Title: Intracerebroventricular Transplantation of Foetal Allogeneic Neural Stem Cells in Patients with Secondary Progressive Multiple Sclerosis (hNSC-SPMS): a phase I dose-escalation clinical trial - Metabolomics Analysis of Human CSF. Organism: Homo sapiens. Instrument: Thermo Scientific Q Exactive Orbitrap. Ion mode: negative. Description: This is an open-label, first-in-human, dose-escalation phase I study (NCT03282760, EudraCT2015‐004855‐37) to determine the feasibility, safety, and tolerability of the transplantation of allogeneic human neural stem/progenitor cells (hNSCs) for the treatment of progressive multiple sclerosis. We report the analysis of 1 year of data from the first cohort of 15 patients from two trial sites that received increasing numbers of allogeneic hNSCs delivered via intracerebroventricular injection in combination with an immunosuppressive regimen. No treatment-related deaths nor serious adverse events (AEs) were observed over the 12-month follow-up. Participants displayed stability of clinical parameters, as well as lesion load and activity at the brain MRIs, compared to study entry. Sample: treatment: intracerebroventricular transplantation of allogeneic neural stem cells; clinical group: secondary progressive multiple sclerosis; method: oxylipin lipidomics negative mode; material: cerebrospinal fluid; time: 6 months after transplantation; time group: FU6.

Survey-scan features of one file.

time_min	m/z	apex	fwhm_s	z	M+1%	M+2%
4.18	517.0311	1.9e4	2	-	-	-
4.19	375.1459	4.9e4	2	-	-	-
4.19	249.9781	3.3e4	20	-	-	-
4.19	199.1696	3.0e4	2	-	-	-
4.20	271.2280	1.6e5	9	1	17	-
4.20	507.2235	5.1e4	2	1	31	-
4.20	382.2963	2.6e4	4	-	-	-
4.21	292.9953	2.6e4	2	-	-	-
4.22	301.0232	3.1e5	3	-	-	-
4.22	425.0535	1.9e5	3	1	27	46
4.22	223.3753	8.0e4	5	-	-	-
4.22	435.0820	7.4e4	3	-	-	-
4.22	479.1081	3.0e4	3	-	-	-
4.23	222.6823	7.6e4	2	-	-	-
4.23	291.0161	7.4e4	2	-	-	-
4.23	226.9866	7.2e4	2	-	-	-
4.23	349.0553	6.9e4	3	1	23	51
4.23	233.0280	5.4e4	2	-	-	-
4.23	367.0139	3.8e4	3	-	-	-
4.23	269.0342	2.9e4	2	-	-	-
4.23	439.0538	2.6e4	2	-	-	-
4.23	256.2361	2.4e4	20	-	-	-
4.23	795.3757	2.4e4	4	1	54	-
4.23	283.0859	8.2e4	4	-	-	-
4.23	240.0637	7.9e4	4	-	-	-
4.24	222.6786	6.0e4	4	-	-	-
4.24	319.1225	2.1e4	7	-	-	-
4.24	333.1364	1.9e5	4	1	19	-
4.24	383.2416	1.9e5	2	1	18	-
4.24	323.1065	4.6e4	2	-	-	-
4.24	373.2129	2.7e4	2	-	-	-
4.24	451.2294	2.6e4	2	-	-	-
4.24	351.2309	2.2e4	3	-	-	-
4.25	559.3851	8.0e4	4	1	26	-
4.25	243.1965	4.5e4	3	-	-	-
4.25	256.1918	4.3e4	2	-	-	-
4.25	270.2153	3.2e4	13	-	-	-
4.25	355.1115	2.8e4	6	-	-	-
4.25	366.1437	2.3e4	7	-	-	-
4.26	284.9743	5.5e4	4	-	-	-
4.26	313.2385	6.8e4	3	1	22	-
4.27	167.0192	2.2e5	4	-	-	-
4.27	499.0723	2.0e5	3	1	43	57
4.27	509.1004	1.6e5	2	1	47	27
4.27	463.0956	1.4e5	2	1	36	24
4.27	553.1271	5.1e4	2	-	-	-
4.27	243.0355	5.0e4	6	-	-	-
4.27	503.0672	2.2e4	7	-	-	-
4.27	389.2549	2.0e4	2	-	-	-
4.28	375.0244	1.4e5	5	1	24	16
4.28	409.0220	6.8e4	2	1	23	53
4.28	441.0328	3.2e4	2	-	-	-
4.28	393.1046	2.5e4	5	-	-	-
4.29	527.0206	2.8e5	2	1	42	29
4.29	297.2435	2.4e5	3	1	21	-
4.29	357.0139	1.4e5	6	-	-	-
4.29	436.9704	7.8e4	2	1	38	21
4.29	573.0262	6.1e4	2	1	47	32
4.29	311.2227	4.0e4	3	-	-	-
4.29	377.0387	3.9e4	2	-	-	-
4.29	562.9971	3.3e4	2	1	55	66
4.29	595.0083	3.1e4	3	-	-	-
4.29	171.1381	2.9e4	3	-	-	-
4.29	391.2701	2.6e4	2	-	-	-
4.29	509.0098	2.4e4	3	-	-	-
4.29	365.2310	2.3e4	3	-	-	-
4.30	168.0187	2.3e4	5	-	-	-
4.30	365.1404	1.2e5	6	-	-	-
4.30	299.1489	8.8e4	6	1	16	-
4.30	299.2230	3.9e4	3	-	-	-
4.30	195.0143	2.6e4	3	-	-	-
4.30	283.9942	2.0e4	5	-	-	-
4.31	282.9949	9.3e4	4	-	-	-
4.31	307.0472	5.6e4	2	-	-	-
4.31	485.0199	4.9e4	3	1	36	53
4.31	365.0347	4.1e4	2	-	-	-
4.31	364.2857	2.9e4	7	-	-	-
4.31	433.0120	2.8e4	6	-	-	-
4.32	479.0172	3.2e4	2	-	-	-
4.32	472.3394	2.3e4	3	-	-	-
4.33	269.2123	1.7e5	34	-	-	-
4.33	313.6571	1.6e5	2	1	27	12
4.33	302.0226	3.3e4	4	-	-	-
4.33	359.7938	2.6e4	1	-	-	-
4.33	295.2281	2.6e4	5	-	-	-
4.33	526.0416	2.2e4	2	-	-	-
4.33	300.0255	2.9e5	6	-	-	-
4.33	301.0232	2.1e5	6	-	-	-
4.33	317.0714	1.9e5	3	-	-	-
4.33	150.9877	1.2e5	2	-	-	-
4.33	627.1645	1.2e5	2	1	58	34
4.33	312.5046	1.1e5	1	-	-	-
4.33	387.0971	1.1e5	2	1	26	21
4.33	415.3175	9.0e4	2	1	31	-
4.33	269.0340	8.0e4	3	-	-	-
4.33	381.0536	6.7e4	2	1	28	-
4.33	425.0535	6.4e4	5	-	-	-
4.33	242.0377	6.3e4	6	-	-	-
4.33	403.1105	4.6e4	3	-	-	-
4.33	519.1030	3.8e4	1	-	-	-
4.33	558.0173	3.7e4	3	-	-	-
4.33	416.0017	3.6e4	3	-	-	-
4.33	525.0413	3.2e4	3	-	-	-
4.33	292.9949	2.9e4	4	-	-	-
4.33	363.0772	2.4e4	4	-	-	-
4.33	415.0036	2.3e4	2	-	-	-
4.34	312.4975	7.7e4	3	-	-	-
4.34	517.0460	5.6e4	3	1	42	62
4.34	283.2644	4.5e4	41	-	-	-
4.34	428.3013	4.3e4	3	-	-	-
4.34	437.0246	3.7e4	2	-	-	-
4.34	277.1839	3.0e4	4	-	-	-
4.34	413.0030	2.1e4	2	-	-	-
4.34	313.4952	2.1e4	3	-	-	-
4.35	463.0592	1.1e5	3	1	42	26
4.35	459.0069	5.5e4	2	1	33	-
4.35	299.2588	4.2e4	3	1	24	-
4.35	318.9801	3.2e4	2	-	-	-
4.35	456.3450	3.1e4	2	-	-	-
4.35	527.0749	2.3e4	2	-	-	-
4.36	409.2726	9.2e4	2	1	22	33
4.36	291.1606	3.2e4	4	-	-	-
4.36	785.5069	2.0e4	2	-	-	-
4.37	521.0825	2.1e5	3	1	42	25
4.37	585.0989	8.3e4	2	1	48	44
4.37	575.0699	6.3e4	2	1	44	49
4.37	373.1845	3.5e4	2	-	-	-
4.37	367.0139	2.9e4	2	-	-	-
4.37	407.2569	1.0e5	2	-	-	-
4.37	448.0644	6.7e4	4	-	-	-
4.37	226.0064	4.0e4	3	-	-	-
4.37	409.2538	3.8e4	1	-	-	-
4.38	226.9864	4.6e4	2	-	-	-
4.38	449.0610	5.2e4	7	-	-	-
4.39	193.0352	1.3e5	3	-	-	-
4.39	159.9780	5.2e4	58	-	-	-
4.39	136.0467	4.9e4	4	-	-	-
4.39	168.0188	2.1e5	3	-	-	-
4.39	224.0313	1.9e5	8	-	-	-
4.39	179.0189	1.5e5	2	-	-	-
4.39	136.9719	1.2e5	2	-	-	-
4.39	195.0144	8.1e4	3	-	-	-
4.39	139.0059	7.9e4	18	-	-	-
4.39	132.9758	6.0e4	3	-	-	-
4.39	487.0218	5.1e4	3	-	-	-
4.39	233.0153	4.6e4	4	-	-	-
4.40	133.9846	2.9e5	3	-	-	-
4.40	169.0155	1.8e5	3	-	-	-
4.40	427.0672	1.6e5	3	1	28	-
4.40	152.9670	1.4e5	2	-	-	-
4.40	240.0637	1.3e5	1	-	-	-
4.40	632.0356	1.1e5	4	1	56	-
4.40	213.0424	9.5e4	3	-	-	-
4.40	166.8110	9.1e4	3	-	-	-
4.40	279.1634	7.3e4	2	-	-	-
4.40	436.0826	6.4e4	3	-	-	-
4.40	248.9602	5.8e4	16	-	-	-
4.40	323.1685	5.7e4	4	-	-	-
4.40	153.0019	2.7e5	2	-	-	-
4.40	357.0136	2.2e5	4	1	36	-
4.40	164.5872	1.3e5	2	-	-	-
4.40	151.9873	1.3e5	2	-	-	-
4.40	477.1287	1.2e5	3	-	-	-
4.40	212.0452	9.9e4	3	-	-	-
4.40	409.0216	9.8e4	4	-	-	-
4.40	455.0722	8.7e4	4	-	-	-
4.40	155.0815	8.2e4	3	-	-	-
4.40	393.1045	7.7e4	2	-	-	-
4.41	166.2624	2.0e5	2	-	-	-
4.41	233.0279	1.1e5	3	-	-	-
4.41	358.9931	1.0e5	2	-	-	-
4.41	213.0249	6.7e4	3	-	-	-
4.41	378.2763	5.1e4	26	-	-	-
4.41	221.1542	2.8e5	2	-	-	-
4.41	165.8155	1.1e5	4	-	-	-
4.41	153.0091	9.2e4	3	-	-	-
4.41	131.0701	5.9e4	24	-	-	-
4.42	451.0224	7.3e4	1	-	-	-
4.42	377.1614	5.1e4	2	-	-	-
4.42	151.0500	4.4e4	3	-	-	-
4.43	327.2540	2.7e5	3	-	-	-
4.43	250.1447	1.3e5	2	-	-	-
4.43	241.1807	7.3e4	3	-	-	-
4.43	185.1176	6.4e4	24	-	-	-
4.43	349.2360	4.9e4	2	-	-	-
4.43	359.0111	3.8e4	3	-	-	-
4.43	227.1646	3.4e4	2	-	-	-
4.43	118.9256	2.6e4	23	-	-	-
4.43	160.8919	4.1e4	2	-	-	-
4.43	507.0301	3.7e4	2	-	-	-
4.43	571.1111	3.2e4	1	-	-	-
4.44	414.3223	5.3e4	2	-	-	-
4.44	127.0368	3.2e4	4	-	-	-
4.44	645.0658	2.2e5	3	1	57	43
4.44	635.0374	1.2e5	2	1	57	79
4.44	159.8927	4.7e4	2	-	-	-
4.44	173.0808	4.1e4	5	-	-	-
4.44	146.9224	3.8e4	2	-	-	-
4.44	499.0896	3.2e4	2	-	-	-
4.44	283.2643	3.1e4	2	-	-	-
